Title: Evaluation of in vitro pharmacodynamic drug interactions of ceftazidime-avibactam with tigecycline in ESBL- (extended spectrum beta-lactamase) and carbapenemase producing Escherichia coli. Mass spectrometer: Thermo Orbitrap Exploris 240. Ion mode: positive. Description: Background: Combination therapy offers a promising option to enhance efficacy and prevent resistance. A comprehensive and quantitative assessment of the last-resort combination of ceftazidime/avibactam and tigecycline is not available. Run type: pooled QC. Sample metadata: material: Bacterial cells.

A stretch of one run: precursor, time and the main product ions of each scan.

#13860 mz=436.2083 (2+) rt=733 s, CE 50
Dominant (above 50% of base peak): 127.0865; 228.4259; 570.3005; 653.3383 | Major (20-50%): 155.0822; 513.2733; 717.3324 | Minor (5-20%): 116.0703; 117.4024; 181.0967; 192.1131; 212.1365; 220.1094; 255.1444; 272.1817; 352.9454; 416.2314; 570.3979

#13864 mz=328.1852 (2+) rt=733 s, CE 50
Dominant (above 50% of base peak): 70.0651; 228.4052 | Major (20-50%): 72.0806; 84.0445; 112.0869; 228.4374 | Minor (5-20%): 71.0494; 79.4576; 92.8098; 115.0860; 181.0974; 197.1042; 209.0918; 307.9161; 344.4763; 388.2318

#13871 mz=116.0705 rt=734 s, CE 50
Dominant (above 50% of base peak): 70.0650 | Major (20-50%): 116.0706

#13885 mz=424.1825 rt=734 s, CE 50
Dominant (above 50% of base peak): 84.0809; 110.0716; 249.1354; 292.1774 | Major (20-50%): 115.1182; 129.1020; 221.0087; 260.8473

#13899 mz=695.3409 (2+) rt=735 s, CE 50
Dominant (above 50% of base peak): 228.4179 | Major (20-50%): 171.0768; 187.1083; 197.1038; 454.2299; 936.4440 | Minor (5-20%): 183.1132; 191.4215; 268.1315; 314.1966; 435.1534; 532.7085; 557.5395; 631.9850; 633.3356; 660.5121

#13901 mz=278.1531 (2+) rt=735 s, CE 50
Dominant (above 50% of base peak): 84.0807 | Major (20-50%): 61.0107; 70.0652; 72.0809; 104.0530; 129.1025; 130.0863; 139.0865; 228.4289 | Minor (5-20%): 72.9659; 76.5063; 102.9405; 105.3462; 117.4595; 147.1129; 167.0818; 171.9462; 175.1196; 322.7074; 331.2087

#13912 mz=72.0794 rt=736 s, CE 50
Dominant (above 50% of base peak): 55.0542; 72.0807 | Minor (5-20%): 57.0572

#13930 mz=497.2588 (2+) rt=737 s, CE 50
Dominant (above 50% of base peak): 228.4178 | Minor (5-20%): 114.0219; 116.9345

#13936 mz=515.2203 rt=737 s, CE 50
Dominant (above 50% of base peak): 70.0650 | Major (20-50%): 95.0607; 515.2242 | Minor (5-20%): 115.0870; 155.0452

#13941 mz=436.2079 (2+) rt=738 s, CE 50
Dominant (above 50% of base peak): 127.0864; 570.2996 | Major (20-50%): 155.0813; 228.4185; 255.1455; 513.2808; 571.3015; 653.3364 | Minor (5-20%): 115.0860; 153.1023; 175.1184; 183.0560; 220.1095; 238.1186; 245.2442; 272.1710; 274.9756; 284.7651; 312.1679; 343.2137; 717.3419; 718.3291

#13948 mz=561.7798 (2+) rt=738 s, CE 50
Dominant (above 50% of base peak): 228.4118 | Major (20-50%): 187.1073 | Minor (5-20%): 183.8082; 1114.4181

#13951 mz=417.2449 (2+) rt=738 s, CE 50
Dominant (above 50% of base peak): 228.4173 | Minor (5-20%): 112.0870; 115.1465; 175.1191; 191.7130; 241.1281; 255.3072; 374.0474; 417.2451; 583.2367; 819.3184

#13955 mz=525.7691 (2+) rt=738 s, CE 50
Dominant (above 50% of base peak): 228.4078 | Major (20-50%): 228.4402 | Minor (5-20%): 127.0865; 155.0795; 170.4239 | Trace (below 5%): 322.8618

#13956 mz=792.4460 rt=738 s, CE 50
Dominant (above 50% of base peak): 228.4169 | Major (20-50%): 228.3675 | Minor (5-20%): 190.6785; 228.3182; 228.4641; 229.3214; 598.4626

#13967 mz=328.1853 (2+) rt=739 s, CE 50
Dominant (above 50% of base peak): 70.0651; 228.4176 | Major (20-50%): 72.0808 | Minor (5-20%): 78.6165; 84.0444; 98.9393; 485.0422

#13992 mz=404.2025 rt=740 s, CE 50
Dominant (above 50% of base peak): 84.0808 | Major (20-50%): 72.0809; 173.1289; 272.1966

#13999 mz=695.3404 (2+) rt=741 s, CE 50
Dominant (above 50% of base peak): 171.0770; 187.1080; 197.1035; 228.4077; 936.4528 | Major (20-50%): 155.0813; 228.4391; 300.1200; 357.1790; 454.2328; 485.2482; 669.3270; 908.4658; 1203.5710 | Minor (5-20%): 169.5092; 214.1295; 396.9107; 415.5004; 721.3519; 1204.6021

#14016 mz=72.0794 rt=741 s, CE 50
Dominant (above 50% of base peak): 55.0542; 72.0807 | Minor (5-20%): 57.0572

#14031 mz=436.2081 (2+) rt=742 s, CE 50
Dominant (above 50% of base peak): 127.0870; 228.4027; 228.4341; 570.3000 | Major (20-50%): 147.5413; 513.2770 | Minor (5-20%): 343.3944; 346.7951

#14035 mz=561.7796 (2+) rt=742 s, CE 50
Dominant (above 50% of base peak): 129.1022; 187.1078; 228.4103 | Major (20-50%): 143.0811; 147.1800; 182.8147; 499.2628; 596.2857; 641.3325; 669.3389; 908.4404 | Minor (5-20%): 472.7688

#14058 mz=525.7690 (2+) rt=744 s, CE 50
Dominant (above 50% of base peak): 228.4173 | Major (20-50%): 127.0865; 896.4478 | Minor (5-20%): 142.2583; 155.0818; 171.0763; 224.8080; 241.8009; 264.6298; 412.5978; 606.2814; 879.4016; 884.3987

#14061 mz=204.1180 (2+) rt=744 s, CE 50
Dominant (above 50% of base peak): 70.0650; 84.0807 | Major (20-50%): 228.4034 | Minor (5-20%): 65.7232; 119.0599; 136.0753; 228.4329

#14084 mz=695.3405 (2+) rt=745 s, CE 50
Dominant (above 50% of base peak): 171.0763; 187.1069; 197.1036; 454.2321; 513.2431; 936.4595 | Major (20-50%): 155.0815; 187.0896; 203.6964; 228.4235; 268.1312; 300.1188; 357.1834; 485.2409; 584.3098; 593.2917; 669.3313; 721.3503; 893.0536; 908.4614; 989.5071; 1175.5781

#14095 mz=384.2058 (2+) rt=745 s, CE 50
Dominant (above 50% of base peak): 86.0600; 110.0716; 228.3994; 228.4308 | Major (20-50%): 84.0806; 127.0873; 156.0771; 526.2935 | Minor (5-20%): 157.2743; 164.6683; 231.2128; 269.9744; 357.3997; 392.4944; 407.2639

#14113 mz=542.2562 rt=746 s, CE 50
Dominant (above 50% of base peak): 70.0651 | Major (20-50%): 63.0003; 84.0809; 110.0711

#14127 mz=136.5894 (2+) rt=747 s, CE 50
Dominant (above 50% of base peak): 70.0651 | Minor (5-20%): 60.0556; 116.0706; 175.1190; 228.4238

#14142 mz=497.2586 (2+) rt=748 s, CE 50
Dominant (above 50% of base peak): 228.4227 | Major (20-50%): 129.1017 | Minor (5-20%): 127.0865; 143.0811; 152.0828; 153.2135; 223.1187; 233.5557; 242.5237; 244.1654; 301.1874; 743.0483; 800.7994

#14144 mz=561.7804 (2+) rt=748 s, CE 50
Dominant (above 50% of base peak): 228.4074 | Major (20-50%): 228.4391 | Minor (5-20%): 121.5075; 125.3458; 129.1029; 130.3668; 382.8016; 669.3206

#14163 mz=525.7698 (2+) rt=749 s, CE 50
Dominant (above 50% of base peak): 228.4264 | Major (20-50%): 228.3950 | Minor (5-20%): 127.0864; 144.6780; 287.4262; 821.0618; 896.4588

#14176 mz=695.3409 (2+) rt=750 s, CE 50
Dominant (above 50% of base peak): 171.0771; 187.1074; 197.1038; 228.4161 | Major (20-50%): 155.0813; 214.1292; 248.3826; 436.0834; 875.3156; 936.4521

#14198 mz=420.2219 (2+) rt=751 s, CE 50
Dominant (above 50% of base peak): 228.4171 | Minor (5-20%): 105.4579; 115.3572; 135.9624; 197.1033; 214.1304; 439.6942; 609.3508; 637.3412

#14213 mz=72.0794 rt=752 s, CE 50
Dominant (above 50% of base peak): 55.0541; 72.0807 | Minor (5-20%): 57.0572

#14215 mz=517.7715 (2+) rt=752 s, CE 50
Dominant (above 50% of base peak): 129.1023; 143.0814; 228.4073; 517.7731 | Major (20-50%): 186.8474; 268.1377; 370.4521; 438.6524; 566.2696

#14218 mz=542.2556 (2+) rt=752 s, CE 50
Dominant (above 50% of base peak): 228.4119 | Minor (5-20%): 113.4498; 458.4564; 477.7806; 903.4564

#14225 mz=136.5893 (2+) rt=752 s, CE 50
Dominant (above 50% of base peak): 70.0650 | Minor (5-20%): 60.0555; 116.0705; 175.1188

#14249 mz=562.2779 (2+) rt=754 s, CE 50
Dominant (above 50% of base peak): 228.4023; 228.4351 | Major (20-50%): 127.0869; 811.4060; 882.4547 | Minor (5-20%): 116.9577; 134.0465; 141.1016; 812.3989; 963.7145

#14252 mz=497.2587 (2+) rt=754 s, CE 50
Dominant (above 50% of base peak): 228.4129 | Major (20-50%): 132.6539; 182.2383; 197.3403; 244.1655; 290.7896; 470.2892; 598.4399; 633.4698; 960.9557

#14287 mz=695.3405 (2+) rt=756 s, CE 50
Dominant (above 50% of base peak): 228.4115 | Minor (5-20%): 171.0779; 317.4787; 573.4019

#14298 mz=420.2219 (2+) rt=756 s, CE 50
Dominant (above 50% of base peak): 228.4106 | Minor (5-20%): 155.0821; 189.7064; 197.1035; 294.3578; 530.0820

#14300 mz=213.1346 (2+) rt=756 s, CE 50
Dominant (above 50% of base peak): 110.0711 | Major (20-50%): 70.0651; 86.0964 | Minor (5-20%): 60.0556; 83.0603; 93.0445; 111.0747; 175.1188; 228.4238; 288.2025

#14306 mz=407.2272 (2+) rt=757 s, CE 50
Dominant (above 50% of base peak): 86.0967; 110.0711; 129.1023; 173.1289; 228.4289 | Major (20-50%): 99.4656; 114.9035; 153.1505; 156.5580; 222.2885; 281.3154; 392.5399; 515.5221

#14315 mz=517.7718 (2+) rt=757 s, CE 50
Dominant (above 50% of base peak): 127.0866; 129.1026; 147.1135; 228.4071; 244.1664; 268.1415; 301.1894; 308.1356; 517.7740; 566.2678; 639.3452; 706.3636; 734.3525; 791.3787 | Major (20-50%): 112.0868; 115.0862; 130.0870; 143.0818; 152.0821; 209.0929; 368.2025; 763.3850

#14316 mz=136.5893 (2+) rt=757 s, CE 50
Dominant (above 50% of base peak): 70.0650 | Minor (5-20%): 60.0556; 116.0705; 175.1189 | Trace (below 5%): 228.4086

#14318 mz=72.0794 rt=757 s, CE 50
Dominant (above 50% of base peak): 55.0542; 72.0807 | Minor (5-20%): 57.0572

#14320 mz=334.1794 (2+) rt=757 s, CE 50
Dominant (above 50% of base peak): 127.0866; 228.4173; 513.2796 | Major (20-50%): 86.0600 | Minor (5-20%): 72.0812; 81.1535; 84.0810; 139.9907; 228.4423; 262.1079; 360.7921

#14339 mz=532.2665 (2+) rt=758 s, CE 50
Dominant (above 50% of base peak): 228.4223 | Minor (5-20%): 111.0562; 112.0868; 127.0506; 127.0869; 141.1026; 143.0810; 171.0777; 175.1180; 194.4859; 272.4746; 298.4616; 497.2816; 554.3055; 625.3389; 722.3829; 779.4128

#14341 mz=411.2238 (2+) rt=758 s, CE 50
Dominant (above 50% of base peak): 130.0857; 136.0755; 237.1231 | Major (20-50%): 101.0710; 129.1025; 147.1126; 228.4294; 411.2239 | Minor (5-20%): 91.0537; 110.2768; 119.0489; 127.0861; 135.0682; 174.0916; 192.1019; 228.3985; 270.9633; 310.1748; 563.3600; 600.2458

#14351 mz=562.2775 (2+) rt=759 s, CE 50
Dominant (above 50% of base peak): 155.0820; 228.4077; 811.4068 | Major (20-50%): 122.6509; 141.1031; 183.6137; 189.0466; 192.4065; 226.1166; 815.1320; 882.4467

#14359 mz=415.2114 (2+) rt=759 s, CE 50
Dominant (above 50% of base peak): 228.4119 | Minor (5-20%): 126.0545; 127.0866; 129.1966; 175.1190; 189.0874; 299.4928; 320.1832; 321.6486; 331.2096; 401.0514; 613.3338

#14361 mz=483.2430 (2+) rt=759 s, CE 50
Dominant (above 50% of base peak): 228.4184 | Major (20-50%): 127.0866; 129.1023; 228.4763; 264.7532; 594.0555; 653.3398; 724.3743 | Minor (5-20%): 155.0815

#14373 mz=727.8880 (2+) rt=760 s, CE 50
Dominant (above 50% of base peak): 228.4173; 727.8874 | Major (20-50%): 171.0766 | Minor (5-20%): 180.5398; 194.4419; 207.2880; 1079.5638

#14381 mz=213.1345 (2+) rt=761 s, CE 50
Dominant (above 50% of base peak): 110.0712 | Major (20-50%): 86.0963 | Minor (5-20%): 60.0555; 70.0650; 83.0603; 93.0447; 116.0706; 175.1190; 288.2029

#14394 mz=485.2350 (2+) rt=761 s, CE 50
Dominant (above 50% of base peak): 228.4232 | Minor (5-20%): 129.1030; 206.7019; 429.7597 | Trace (below 5%): 110.0717; 137.7027; 390.1254

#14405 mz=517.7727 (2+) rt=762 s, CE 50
Dominant (above 50% of base peak): 228.4123 | Major (20-50%): 127.0866; 517.7733; 566.2692; 1002.2398 | Minor (5-20%): 134.5346; 191.7444; 223.6985; 422.0252; 456.2152

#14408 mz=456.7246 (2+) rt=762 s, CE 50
Dominant (above 50% of base peak): 129.1020; 187.1078; 228.4016; 228.4342 | Major (20-50%): 114.7157; 128.0900

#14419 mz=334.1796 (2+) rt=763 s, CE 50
Dominant (above 50% of base peak): 127.0865 | Major (20-50%): 84.0809; 86.0602; 129.1024; 130.1055; 228.4172; 513.2796 | Minor (5-20%): 85.0843; 108.9646; 141.1017; 155.0811; 158.0942; 171.0768; 175.1189

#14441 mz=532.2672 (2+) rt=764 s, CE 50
Dominant (above 50% of base peak): 127.0867; 228.4258; 554.3063 | Major (20-50%): 115.0868; 155.0820; 171.0766; 361.7050; 625.3360; 722.3975; 779.4163; 892.4662 | Minor (5-20%): 141.1027; 143.0804; 247.6236; 497.2843; 937.2203

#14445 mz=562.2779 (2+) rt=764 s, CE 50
Dominant (above 50% of base peak): 228.4105 | Major (20-50%): 117.1266; 127.0871; 132.3683; 164.1649; 228.4355; 230.7289; 595.6375; 649.7943; 750.7966

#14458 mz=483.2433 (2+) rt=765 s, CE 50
Dominant (above 50% of base peak): 228.4047 | Major (20-50%): 127.0866; 141.1023; 228.4355; 653.3377; 724.3729 | Minor (5-20%): 155.0815; 178.5048; 189.0877; 385.6509; 596.3194; 797.9466

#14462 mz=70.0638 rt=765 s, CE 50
Dominant (above 50% of base peak): 70.0650 | Trace (below 5%): 43.0542; 68.0494

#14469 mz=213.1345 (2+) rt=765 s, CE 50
Dominant (above 50% of base peak): 110.0712 | Major (20-50%): 86.0963 | Minor (5-20%): 60.0556; 70.0650; 83.0603; 93.0447; 116.0706; 175.1188; 288.2030 | Trace (below 5%): 69.0696; 158.0920

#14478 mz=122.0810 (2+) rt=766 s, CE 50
Dominant (above 50% of base peak): 56.0494; 57.0334; 70.0650; 104.0705; 122.0811 | Major (20-50%): 84.0807; 228.4000; 228.4327 | Minor (5-20%): 69.0335; 74.0600; 130.0863 | Trace (below 5%): 105.0750; 147.1132

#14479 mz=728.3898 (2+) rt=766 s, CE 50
Dominant (above 50% of base peak): 228.4028; 228.4349; 728.3885 | Major (20-50%): 152.0817; 171.0766; 183.1195; 667.0342; 1250.7045
